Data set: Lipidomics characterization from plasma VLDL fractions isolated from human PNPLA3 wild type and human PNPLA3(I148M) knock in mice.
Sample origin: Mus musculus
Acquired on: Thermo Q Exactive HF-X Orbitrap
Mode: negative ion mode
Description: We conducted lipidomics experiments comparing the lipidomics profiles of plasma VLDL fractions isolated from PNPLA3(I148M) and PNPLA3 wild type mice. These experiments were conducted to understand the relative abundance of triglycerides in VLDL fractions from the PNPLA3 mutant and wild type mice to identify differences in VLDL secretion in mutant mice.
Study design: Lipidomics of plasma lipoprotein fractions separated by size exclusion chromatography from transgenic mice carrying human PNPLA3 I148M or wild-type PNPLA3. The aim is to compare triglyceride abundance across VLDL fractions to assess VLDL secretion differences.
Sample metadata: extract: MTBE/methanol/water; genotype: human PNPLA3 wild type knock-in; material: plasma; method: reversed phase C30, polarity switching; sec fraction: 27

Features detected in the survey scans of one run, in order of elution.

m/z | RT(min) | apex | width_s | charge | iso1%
649.5534 | 12.68 | 1.1e5 | 16 | - | -
820.5552 | 12.70 | 8.3e4 | 9 | - | -
511.4743 | 12.70 | 7.5e4 | 9 | - | -
802.9669 | 12.71 | 3.1e5 | 7 | 2 | 96
885.5743 | 12.71 | 3.1e5 | 13 | 1 | 67
455.4113 | 12.71 | 1.6e5 | 14 | - | -
303.1316 | 12.71 | 1.0e5 | 13 | - | -
803.1406 | 12.73 | 1.9e5 | 11 | 3 | 158
499.4362 | 12.73 | 1.6e5 | 41 | - | -
208.0725 | 12.73 | 1.4e5 | 16 | - | -
294.1796 | 12.73 | 1.3e5 | 52 | - | -
555.4990 | 12.73 | 1.0e5 | 19 | - | -
244.1068 | 12.73 | 8.1e4 | 59 | - | -
527.4673 | 12.74 | 1.6e5 | 53 | 1 | 38
916.5434 | 12.74 | 1.5e5 | 10 | 1 | 62
329.0982 | 12.74 | 1.0e5 | 8 | - | -
299.1482 | 12.74 | 9.8e4 | 8 | - | -
273.1207 | 12.74 | 9.0e4 | 19 | - | -
481.4634 | 12.74 | 8.4e4 | 26 | - | -
932.5183 | 12.76 | 3.0e5 | 10 | 1 | 66
218.0780 | 12.76 | 2.1e5 | 10 | - | -
224.9785 | 12.76 | 1.8e5 | 20 | - | -
803.9841 | 12.76 | 1.7e5 | 8 | - | -
819.5520 | 12.76 | 1.6e5 | 14 | - | -
231.1100 | 12.76 | 1.2e5 | 14 | - | -
250.9809 | 12.76 | 7.5e4 | 14 | - | -
860.5223 | 12.76 | 7.2e4 | 7 | - | -
749.5822 | 12.77 | 2.3e5 | 10 | 1 | 55
483.4429 | 12.77 | 1.5e5 | 27 | - | -
803.9691 | 12.77 | 1.3e5 | 6 | - | -
802.7266 | 12.77 | 1.3e5 | 11 | - | -
257.1254 | 12.77 | 1.2e5 | 25 | - | -
886.5249 | 12.77 | 8.5e4 | 12 | - | -
483.9611 | 12.77 | 7.9e4 | 19 | - | -
329.1584 | 12.79 | 1.2e5 | 22 | - | -
542.8310 | 12.79 | 1.1e5 | 13 | - | -
343.1740 | 12.79 | 1.1e5 | 18 | - | -
794.9524 | 12.79 | 9.7e4 | 63 | - | -
357.1524 | 12.79 | 8.6e4 | 12 | - | -
221.1544 | 12.80 | 1.0e5 | 12 | - | -
304.1269 | 12.80 | 9.8e4 | 10 | - | -
428.9639 | 12.80 | 8.2e4 | 9 | - | -
468.9157 | 12.80 | 7.4e4 | 6 | - | -
939.5412 | 12.82 | 1.9e5 | 19 | - | -
690.9560 | 12.83 | 1.3e5 | 55 | - | -
230.0974 | 12.83 | 1.3e5 | 30 | - | -
1006.5239 | 12.83 | 1.0e5 | 24 | - | -
526.8162 | 12.83 | 9.1e4 | 7 | - | -
207.1443 | 12.84 | 1.2e5 | 13 | - | -
953.5611 | 12.84 | 9.4e4 | 7 | - | -
207.3953 | 12.84 | 8.1e4 | 10 | - | -
612.5946 | 12.84 | 7.9e4 | 4 | - | -
835.5337 | 12.86 | 1.6e5 | 8 | - | -
539.8650 | 12.86 | 1.0e5 | 11 | - | -
818.5486 | 12.86 | 9.3e4 | 9 | - | -
341.1083 | 12.86 | 8.7e4 | 21 | - | -
964.5519 | 12.88 | 1.1e5 | 12 | - | -
249.9634 | 12.88 | 9.4e4 | 12 | - | -
207.1500 | 12.88 | 8.7e4 | 14 | - | -
248.8290 | 12.88 | 7.8e4 | 19 | - | -
802.1541 | 12.88 | 7.8e4 | 4 | - | -
768.5565 | 12.89 | 1.1e5 | 12 | - | -
1007.5301 | 12.89 | 7.3e4 | 9 | - | -
538.8388 | 12.89 | 7.2e4 | 10 | - | -
315.0820 | 12.90 | 8.3e4 | 13 | - | -
1000.5070 | 12.90 | 7.7e4 | 6 | - | -
658.8198 | 12.92 | 8.9e4 | 7 | - | -
245.9890 | 12.92 | 8.4e4 | 53 | - | -
212.9104 | 12.93 | 1.6e5 | 4 | - | -
236.9298 | 12.93 | 1.2e5 | 15 | - | -
284.9429 | 12.93 | 7.6e4 | 16 | - | -
620.8648 | 12.96 | 3.3e5 | 20 | - | -
642.8082 | 12.96 | 9.5e4 | 15 | - | -
350.8676 | 12.96 | 7.8e4 | 12 | - | -
562.8747 | 12.98 | 9.5e4 | 15 | - | -
311.1690 | 12.98 | 8.3e4 | 29 | - | -
398.8870 | 12.98 | 8.0e4 | 6 | - | -
861.5509 | 13.01 | 1.1e5 | 7 | - | -
378.9187 | 13.01 | 1.1e5 | 10 | - | -
230.0414 | 13.01 | 7.5e4 | 12 | - | -
550.9456 | 13.02 | 1.4e5 | 42 | - | -
761.5824 | 13.02 | 1.3e5 | 12 | - | -
316.9483 | 13.02 | 1.3e5 | 12 | - | -
310.9312 | 13.02 | 1.3e5 | 11 | - | -
384.9359 | 13.02 | 1.3e5 | 10 | - | -
249.9639 | 13.02 | 1.3e5 | 9 | - | -
296.9820 | 13.02 | 1.2e5 | 12 | - | -
890.5941 | 13.02 | 8.1e4 | 5 | - | -
280.0900 | 13.02 | 7.7e4 | 12 | - | -
249.0019 | 13.04 | 2.6e5 | 12 | - | -
357.0640 | 13.04 | 9.3e4 | 11 | - | -
331.1129 | 13.04 | 9.2e4 | 47 | - | -
243.0603 | 13.04 | 7.5e4 | 13 | - | -
356.9012 | 13.05 | 3.1e5 | 19 | - | -
654.8262 | 13.05 | 1.8e5 | 16 | - | -
396.8914 | 13.05 | 1.1e5 | 14 | - | -
600.9193 | 13.05 | 7.1e4 | 15 | - | -
602.8538 | 13.07 | 1.3e5 | 35 | - | -
933.5807 | 13.08 | 2.3e5 | 11 | 1 | 45
911.5725 | 13.08 | 7.8e4 | 5 | - | -
539.8648 | 13.08 | 7.3e4 | 16 | - | -
880.6176 | 13.10 | 1.4e5 | 10 | - | -
1001.5701 | 13.10 | 1.1e5 | 7 | - | -
1021.5258 | 13.11 | 2.3e5 | 8 | - | -
490.8589 | 13.11 | 1.7e5 | 15 | - | -
787.5775 | 13.11 | 1.6e5 | 8 | 1 | 60
224.9813 | 13.11 | 1.5e5 | 16 | - | -
927.5649 | 13.11 | 1.5e5 | 9 | - | -
454.9007 | 13.11 | 1.1e5 | 14 | - | -
797.1923 | 13.11 | 8.2e4 | 8 | - | -
852.9645 | 13.11 | 8.2e4 | 12 | - | -
485.1622 | 13.11 | 8.1e4 | 15 | - | -
507.9009 | 13.11 | 7.8e4 | 9 | - | -
480.9609 | 13.13 | 1.8e5 | 11 | - | -
460.8922 | 13.13 | 1.7e5 | 12 | - | -
422.9369 | 13.13 | 1.2e5 | 10 | - | -
735.5833 | 13.13 | 1.0e5 | 22 | - | -
249.2136 | 13.13 | 1.0e5 | 12 | - | -
778.6390 | 13.13 | 9.5e4 | 11 | - | -
375.1525 | 13.13 | 8.9e4 | 14 | - | -
551.8837 | 13.13 | 8.3e4 | 10 | - | -
725.6429 | 13.14 | 3.4e5 | 12 | - | -
221.3875 | 13.14 | 3.3e5 | 8 | - | -
793.6304 | 13.14 | 3.1e5 | 15 | - | -
503.9071 | 13.14 | 1.8e5 | 10 | - | -
221.6384 | 13.14 | 1.7e5 | 8 | - | -
299.9191 | 13.14 | 1.6e5 | 10 | - | -
532.9317 | 13.14 | 1.6e5 | 10 | - | -
232.9319 | 13.14 | 1.6e5 | 13 | - | -
574.8195 | 13.14 | 1.1e5 | 17 | - | -
238.0079 | 13.14 | 1.1e5 | 44 | - | -
221.6450 | 13.14 | 1.1e5 | 7 | - | -
469.9460 | 13.14 | 1.0e5 | 13 | - | -
496.8504 | 13.14 | 9.6e4 | 11 | - | -
222.8783 | 13.14 | 9.5e4 | 6 | - | -
229.0374 | 13.14 | 8.7e4 | 7 | - | -
885.0682 | 13.14 | 8.7e4 | 7 | - | -
357.1525 | 13.14 | 8.3e4 | 43 | - | -
543.0275 | 13.14 | 8.0e4 | 19 | - | -
250.9805 | 13.14 | 8.0e4 | 28 | - | -
221.3945 | 13.16 | 2.2e5 | 8 | - | -
209.1543 | 13.16 | 1.8e5 | 12 | - | -
248.7299 | 13.16 | 1.6e5 | 13 | - | -
795.5927 | 13.16 | 1.0e5 | 5 | - | -
248.8291 | 13.16 | 9.4e4 | 21 | - | -
743.5964 | 13.16 | 9.3e4 | 17 | - | -
526.8168 | 13.16 | 8.8e4 | 12 | - | -
555.8773 | 13.16 | 8.1e4 | 10 | - | -
269.1402 | 13.16 | 8.0e4 | 13 | - | -
434.9807 | 13.16 | 7.6e4 | 16 | - | -
885.6538 | 13.17 | 2.2e5 | 6 | - | -
588.8357 | 13.17 | 1.9e5 | 13 | - | -
472.9108 | 13.17 | 1.7e5 | 11 | - | -
1022.5286 | 13.17 | 1.4e5 | 7 | - | -
1015.5092 | 13.17 | 1.3e5 | 9 | - | -
294.1796 | 13.17 | 1.2e5 | 16 | - | -
474.9335 | 13.17 | 1.0e5 | 10 | - | -
397.3691 | 13.17 | 9.9e4 | 63 | - | -
221.1543 | 13.17 | 9.2e4 | 19 | - | -
483.9611 | 13.17 | 9.1e4 | 7 | - | -
385.1348 | 13.17 | 8.8e4 | 43 | - | -
542.8309 | 13.17 | 7.7e4 | 10 | - | -
508.8945 | 13.18 | 2.4e5 | 9 | - | -
499.4361 | 13.18 | 1.5e5 | 12 | - | -
590.8332 | 13.18 | 1.5e5 | 10 | - | -
572.8226 | 13.18 | 1.3e5 | 13 | - | -
570.8255 | 13.18 | 1.2e5 | 10 | - | -
372.1269 | 13.18 | 1.0e5 | 44 | - | -
216.1178 | 13.18 | 9.3e4 | 15 | - | -
553.8808 | 13.18 | 9.2e4 | 13 | - | -
448.9965 | 13.18 | 8.6e4 | 8 | - | -
428.9637 | 13.18 | 8.6e4 | 21 | - | -
471.9430 | 13.18 | 8.1e4 | 23 | - | -
794.6338 | 13.20 | 1.8e5 | 11 | - | -
424.9339 | 13.20 | 9.7e4 | 16 | - | -
564.8956 | 13.20 | 9.6e4 | 12 | - | -
511.4740 | 13.20 | 8.4e4 | 27 | - | -
538.8386 | 13.20 | 8.1e4 | 11 | - | -
207.1499 | 13.20 | 7.7e4 | 11 | - | -
558.8691 | 13.20 | 7.5e4 | 12 | - | -
484.4460 | 13.20 | 7.3e4 | 11 | - | -
777.6358 | 13.21 | 1.8e5 | 11 | - | -
566.8929 | 13.21 | 1.7e5 | 9 | - | -
624.8590 | 13.21 | 1.3e5 | 21 | - | -
764.5245 | 13.21 | 8.0e4 | 8 | - | -
896.5655 | 13.23 | 3.2e5 | 12 | 1 | 54
911.5701 | 13.23 | 1.5e5 | 6 | - | -
224.9767 | 13.23 | 1.3e5 | 10 | - | -
540.9238 | 13.23 | 1.1e5 | 32 | - | -
964.5518 | 13.23 | 1.0e5 | 11 | - | -
207.1444 | 13.23 | 9.5e4 | 13 | - | -
570.8908 | 13.24 | 3.1e5 | 106 | - | -
249.0060 | 13.24 | 3.0e5 | 14 | - | -
794.9525 | 13.24 | 1.1e5 | 15 | - | -
555.4986 | 13.24 | 1.1e5 | 17 | - | -
554.9392 | 13.24 | 9.6e4 | 36 | - | -
552.9429 | 13.26 | 1.4e5 | 44 | - | -
495.4789 | 13.26 | 1.1e5 | 11 | - | -
341.1084 | 13.26 | 8.7e4 | 18 | - | -
262.9894 | 13.26 | 7.6e4 | 8 | - | -
